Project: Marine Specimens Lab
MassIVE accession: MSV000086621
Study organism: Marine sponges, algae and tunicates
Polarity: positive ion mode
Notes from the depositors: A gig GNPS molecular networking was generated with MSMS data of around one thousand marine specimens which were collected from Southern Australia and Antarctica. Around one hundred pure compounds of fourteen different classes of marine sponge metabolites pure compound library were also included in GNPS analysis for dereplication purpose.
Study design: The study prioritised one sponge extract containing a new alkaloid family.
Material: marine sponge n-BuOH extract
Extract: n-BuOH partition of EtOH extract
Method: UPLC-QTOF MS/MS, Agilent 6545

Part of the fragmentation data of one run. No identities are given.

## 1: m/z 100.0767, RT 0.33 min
peaks = [
    (72.9732, 148),
    (70.1040, 385),
    (63.0195, 167),
    (59.0680, 352),
    (57.9630, 162),
    (56.0797, 134),
    (55.9625, 710),
    (55.0812, 837),
    (54.0624, 999),
    (53.0649, 391)
]

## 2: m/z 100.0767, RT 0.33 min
peaks = [
    (87.9991, 48),
    (72.9746, 519),
    (72.0778, 125),
    (56.0773, 999),
    (55.9622, 143),
    (55.0800, 475),
    (55.0433, 187),
    (53.0651, 525)
]

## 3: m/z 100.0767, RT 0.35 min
peaks = [
    (74.9718, 202),
    (72.9732, 999),
    (67.0760, 76),
    (56.0783, 466),
    (55.9628, 706),
    (55.0804, 370),
    (53.0643, 47)
]

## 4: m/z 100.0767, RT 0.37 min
peaks = [
    (84.1068, 76),
    (74.9700, 97),
    (72.9746, 631),
    (63.0214, 143),
    (56.0792, 84),
    (55.9630, 999),
    (55.0822, 344),
    (55.0464, 53),
    (53.9673, 72),
    (53.0640, 100)
]

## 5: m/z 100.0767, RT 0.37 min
peaks = [
    (74.9574, 234),
    (72.9734, 424),
    (67.0790, 283),
    (56.9927, 102),
    (56.9636, 353),
    (56.0788, 400),
    (55.9615, 999),
    (55.0825, 238),
    (54.0603, 224),
    (53.0636, 317)
]

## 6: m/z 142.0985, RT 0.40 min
peaks = [
    (100.1351, 999),
    (95.0458, 120),
    (79.0077, 345),
    (67.0915, 54),
    (65.0004, 287),
    (57.0823, 267),
    (55.0763, 316),
    (55.0663, 563),
    (54.0842, 242),
    (53.0844, 552)
]

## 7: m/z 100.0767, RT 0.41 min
peaks = [
    (87.9623, 133),
    (72.9902, 670),
    (71.9824, 129),
    (55.9830, 999),
    (51.0696, 97)
]

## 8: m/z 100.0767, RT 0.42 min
peaks = [
    (91.0039, 50),
    (73.9915, 49),
    (72.9902, 681),
    (72.0949, 67),
    (71.9831, 52),
    (64.0461, 54),
    (63.0427, 45),
    (57.9821, 81),
    (56.9902, 41),
    (55.9829, 999)
]

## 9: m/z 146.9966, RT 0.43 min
peaks = [
    (94.1200, 229),
    (90.9571, 154),
    (79.0748, 172),
    (72.9871, 654),
    (69.0329, 999),
    (66.0974, 188),
    (65.0871, 159),
    (59.9751, 202),
    (56.9876, 154),
    (55.9822, 373)
]

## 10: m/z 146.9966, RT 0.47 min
peaks = [
    (103.0620, 271),
    (102.0510, 248),
    (96.1017, 281),
    (90.0328, 283),
    (80.1025, 334),
    (77.0896, 331),
    (70.9926, 510),
    (69.0320, 999),
    (64.0455, 474),
    (55.9812, 307)
]

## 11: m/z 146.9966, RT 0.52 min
peaks = [
    (107.1291, 303),
    (90.9566, 457),
    (88.0389, 225),
    (87.9551, 281),
    (87.0277, 295),
    (72.9937, 218),
    (70.0349, 236),
    (69.0318, 999),
    (62.0654, 482),
    (55.9820, 212)
]

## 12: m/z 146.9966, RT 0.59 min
peaks = [
    (101.0460, 484),
    (88.0405, 553),
    (85.9643, 259),
    (79.0732, 999),
    (77.0948, 224),
    (71.0301, 592),
    (69.0334, 969),
    (61.0608, 326),
    (59.0013, 376),
    (58.9795, 331)
]

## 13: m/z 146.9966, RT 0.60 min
peaks = [
    (122.1188, 362),
    (122.0780, 439),
    (79.0775, 999),
    (78.0848, 926),
    (71.9796, 479),
    (71.0109, 362),
    (69.0342, 675),
    (55.9823, 834),
    (52.0620, 467),
    (51.0686, 679)
]

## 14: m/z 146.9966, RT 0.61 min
peaks = [
    (91.1052, 237),
    (88.0376, 757),
    (85.0126, 226),
    (79.0764, 225),
    (77.0900, 392),
    (72.9872, 539),
    (71.0283, 281),
    (69.0326, 999),
    (64.0436, 269),
    (61.0568, 510)
]

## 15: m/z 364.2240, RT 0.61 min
peaks = [
    (151.1375, 190),
    (140.1800, 97),
    (124.1083, 66),
    (123.1034, 999),
    (95.1159, 190),
    (77.0922, 52)
]

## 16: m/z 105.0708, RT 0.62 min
peaks = [
    (78.1024, 58),
    (77.0915, 214),
    (51.0691, 999),
    (50.0612, 234)
]

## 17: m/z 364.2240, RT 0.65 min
peaks = [
    (151.0730, 155),
    (140.1181, 232),
    (124.0468, 54),
    (123.0440, 999),
    (95.0597, 198),
    (58.0651, 837)
]

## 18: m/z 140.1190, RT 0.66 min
peaks = [
    (113.0744, 102),
    (95.1144, 270),
    (83.1148, 123),
    (68.1000, 999),
    (67.0903, 174),
    (63.0308, 488),
    (61.0562, 175),
    (61.0346, 390),
    (60.0037, 243),
    (55.9773, 59)
]

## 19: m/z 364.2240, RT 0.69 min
peaks = [
    (151.0753, 120),
    (151.0376, 42),
    (140.1158, 245),
    (124.0483, 127),
    (123.0444, 698),
    (95.0591, 163),
    (59.0692, 52),
    (58.0650, 999),
    (55.0558, 40)
]

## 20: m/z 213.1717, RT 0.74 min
peaks = [
    (136.9658, 55),
    (121.9435, 107),
    (96.0796, 50),
    (84.0525, 58),
    (83.0493, 524),
    (72.0787, 316),
    (56.9656, 47),
    (56.0564, 84),
    (55.0541, 999),
    (53.0383, 78)
]

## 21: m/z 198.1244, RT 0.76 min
peaks = [
    (101.1284, 58),
    (100.1251, 999),
    (82.1057, 141),
    (57.0814, 69),
    (57.0626, 56),
    (56.0777, 554),
    (55.0822, 122)
]

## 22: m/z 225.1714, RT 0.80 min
peaks = [
    (126.1004, 206),
    (114.0513, 68),
    (99.0697, 63),
    (98.0708, 538),
    (84.0555, 134),
    (83.0472, 690),
    (82.0117, 102),
    (79.0212, 82),
    (56.0516, 156),
    (55.0539, 999)
]

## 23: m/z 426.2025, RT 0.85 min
peaks = [
    (287.0896, 138),
    (253.0930, 47),
    (165.0536, 315),
    (140.1184, 542),
    (135.0451, 105),
    (123.0440, 202),
    (95.0618, 212),
    (68.0491, 84),
    (59.0703, 55),
    (58.0653, 999)
]

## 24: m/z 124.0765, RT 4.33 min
peaks = [
    (80.9734, 582),
    (80.0478, 254),
    (78.0311, 61),
    (68.0483, 251),
    (67.0402, 126),
    (67.0175, 999),
    (66.0329, 126),
    (57.9333, 111),
    (56.0098, 111),
    (54.0438, 155)
]

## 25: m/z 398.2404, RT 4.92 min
peaks = [
    (398.2422, 999),
    (311.1783, 69),
    (243.2055, 100),
    (203.1411, 151),
    (192.1193, 172),
    (177.0127, 115),
    (122.0871, 186),
    (95.0830, 115),
    (89.0631, 272),
    (58.0739, 147)
]

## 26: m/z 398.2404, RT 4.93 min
peaks = [
    (398.2430, 999),
    (340.1582, 57),
    (244.7824, 51),
    (219.1197, 49),
    (149.1298, 70),
    (123.1207, 39),
    (107.0826, 174),
    (81.0698, 148),
    (62.9834, 114)
]

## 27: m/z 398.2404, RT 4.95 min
peaks = [
    (398.2386, 999),
    (299.1189, 77),
    (279.0909, 83),
    (193.1159, 190),
    (182.0810, 89),
    (151.1090, 129),
    (138.0663, 32),
    (133.1022, 110),
    (108.0790, 207),
    (91.0524, 51)
]

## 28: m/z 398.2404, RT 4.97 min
peaks = [
    (398.2446, 999),
    (353.2365, 230),
    (337.1707, 84),
    (230.1974, 62),
    (181.1073, 17),
    (150.0888, 146),
    (145.0654, 268),
    (105.0686, 78)
]

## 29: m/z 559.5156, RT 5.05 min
peaks = [
    (559.5126, 999),
    (515.3143, 73),
    (457.2683, 41),
    (271.1424, 94),
    (148.0942, 77),
    (144.0978, 48),
    (110.0347, 37),
    (104.9630, 70),
    (104.1066, 82),
    (64.9752, 62)
]

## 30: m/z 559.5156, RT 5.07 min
peaks = [
    (559.5168, 999),
    (515.3096, 92),
    (473.2795, 67),
    (313.2029, 62),
    (260.2054, 93),
    (220.1227, 65),
    (167.0863, 123),
    (118.0910, 59),
    (107.0827, 109),
    (96.9227, 159)
]

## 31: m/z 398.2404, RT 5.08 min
peaks = [
    (398.2399, 999),
    (343.0470, 101),
    (208.0904, 117),
    (172.0969, 65),
    (137.0605, 60),
    (119.0870, 113),
    (117.0583, 246),
    (113.0207, 94),
    (109.0990, 71),
    (81.0662, 120)
]

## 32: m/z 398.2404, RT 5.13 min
peaks = [
    (398.2411, 999),
    (315.1579, 85),
    (236.1602, 30),
    (204.0826, 99),
    (162.1212, 119),
    (121.1012, 101),
    (110.0645, 170),
    (91.0533, 187),
    (79.0526, 158)
]

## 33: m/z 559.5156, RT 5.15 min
peaks = [
    (559.5139, 999),
    (557.2914, 23),
    (516.3629, 66),
    (515.2864, 29),
    (457.2843, 36),
    (275.1591, 6),
    (241.0953, 20),
    (93.0695, 24),
    (87.0432, 59),
    (59.0512, 118)
]

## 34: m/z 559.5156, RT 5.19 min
peaks = [
    (559.5187, 999),
    (541.5064, 75),
    (541.3529, 61),
    (515.3093, 73),
    (329.1846, 115),
    (183.0662, 93),
    (154.0825, 83),
    (137.0595, 58),
    (119.0898, 56),
    (111.1151, 133)
]

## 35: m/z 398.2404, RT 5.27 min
peaks = [
    (398.2374, 999),
    (314.1718, 141),
    (313.1836, 69),
    (268.0036, 109),
    (132.0770, 166),
    (109.1004, 104),
    (109.0242, 75),
    (91.0545, 107),
    (57.0672, 108),
    (57.0352, 106)
]

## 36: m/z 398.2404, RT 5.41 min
peaks = [
    (398.2367, 999),
    (385.2050, 85),
    (355.4140, 23),
    (336.1458, 74),
    (320.1432, 64),
    (277.1935, 27),
    (268.2983, 113),
    (57.0692, 82)
]

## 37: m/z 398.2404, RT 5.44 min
peaks = [
    (398.2414, 999),
    (153.1007, 79),
    (95.0929, 92),
    (90.9773, 174),
    (81.0742, 76),
    (71.0840, 130),
    (68.9897, 215)
]

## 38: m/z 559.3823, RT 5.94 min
peaks = [
    (559.3776, 999),
    (542.9072, 57),
    (515.3077, 335),
    (513.2656, 137),
    (482.3022, 61),
    (447.2336, 108),
    (370.1501, 70),
    (282.3353, 387),
    (183.0665, 56),
    (91.0569, 95)
]

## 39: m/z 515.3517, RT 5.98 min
peaks = [
    (515.3528, 999),
    (469.3158, 118),
    (427.2650, 153),
    (197.9357, 42),
    (197.8748, 490),
    (109.0264, 56),
    (58.0674, 112)
]

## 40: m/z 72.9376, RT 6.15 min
peaks = [
    (58.0639, 218),
    (57.9360, 44),
    (55.9328, 999)
]
